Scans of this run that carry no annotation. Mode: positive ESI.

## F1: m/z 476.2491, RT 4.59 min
strong (>30%): 476.253
medium (5-30%): 474.283
weak (<5%): 133.103 153.195 181.103 220.935 256.180 259.116 277.016 278.207 299.154 319.132 339.190 398.925 417.184 440.276 459.510 473.308

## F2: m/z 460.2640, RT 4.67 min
strong (>30%): 98.064 255.954 338.197 389.234 412.025 428.275
medium (5-30%): 192.076 209.177 215.943 250.179 257.977 343.016 354.871 371.678 382.397 395.023 398.103 458.292

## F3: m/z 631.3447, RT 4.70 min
strong (>30%): 631.348
weak (<5%): 160.931 201.111 219.097 317.182 322.871 388.218 435.169 437.165 450.218 473.128 480.293 532.257 541.280 543.407 560.581 593.134 629.305

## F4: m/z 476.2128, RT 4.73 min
strong (>30%): 476.215
medium (5-30%): 474.244
weak (<5%): 144.063 176.049 179.019 232.889 238.112 278.893 312.880 314.173 326.126 366.878 371.079 377.103 387.141 403.721 414.266 440.898

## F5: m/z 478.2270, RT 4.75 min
strong (>30%): 476.218 478.228
weak (<5%): 147.093 151.071 244.826 302.124 308.152 330.150 341.223 346.375 385.931 404.001 415.235 428.171 438.689 461.696 466.778 476.398

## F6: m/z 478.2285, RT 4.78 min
strong (>30%): 478.233
medium (5-30%): 476.220 476.247
weak (<5%): 217.080 255.127 286.078 288.926 288.963 298.008 352.733 353.051 358.958 391.097 426.018 436.266 442.725 445.514 452.544

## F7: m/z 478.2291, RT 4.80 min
strong (>30%): 478.234
medium (5-30%): 476.248
weak (<5%): 117.950 176.869 208.941 215.116 285.116 317.774 354.257 417.187 425.205 440.307 440.721 448.282 456.880 463.198 474.869 475.208

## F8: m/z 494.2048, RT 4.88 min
strong (>30%): 494.209
medium (5-30%): 98.978 216.101 226.950 257.108 288.923 343.226 346.185 356.911 372.357 391.117 416.260 419.215 435.165 442.200 456.181 474.726 492.239

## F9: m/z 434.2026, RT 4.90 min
strong (>30%): 434.208
medium (5-30%): 431.259 432.253
weak (<5%): 95.087 140.958 168.052 212.167 258.940 285.147 292.186 300.332 300.674 320.676 374.180 391.176 405.679 432.078 432.217

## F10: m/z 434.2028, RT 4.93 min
strong (>30%): 434.209
medium (5-30%): 430.254 431.261 432.229
weak (<5%): 225.108 227.131 275.091 284.136 311.176 339.169 357.172 376.884 378.156 380.373 414.178 414.214 431.678 432.259

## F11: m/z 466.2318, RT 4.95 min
strong (>30%): 464.251 466.237
medium (5-30%): 336.188 353.254 355.817 373.730 375.051 377.406 381.146 386.186 405.199 406.227 428.277 437.198 459.195 463.254 463.688 464.372

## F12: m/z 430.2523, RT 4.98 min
strong (>30%): 430.257
weak (<5%): 155.073 202.085 251.169 271.167 276.056 305.135 321.347 326.188 328.056 328.100 331.907 352.246 370.222 389.050 400.231 407.223 416.108

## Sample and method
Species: Cyanobacteria
Mass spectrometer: maXis
Preparation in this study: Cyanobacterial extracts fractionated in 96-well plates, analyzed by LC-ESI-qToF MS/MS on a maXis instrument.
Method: LC-ESI-qToF MS/MS, maXis
Title: Cyanobacteria
Accession: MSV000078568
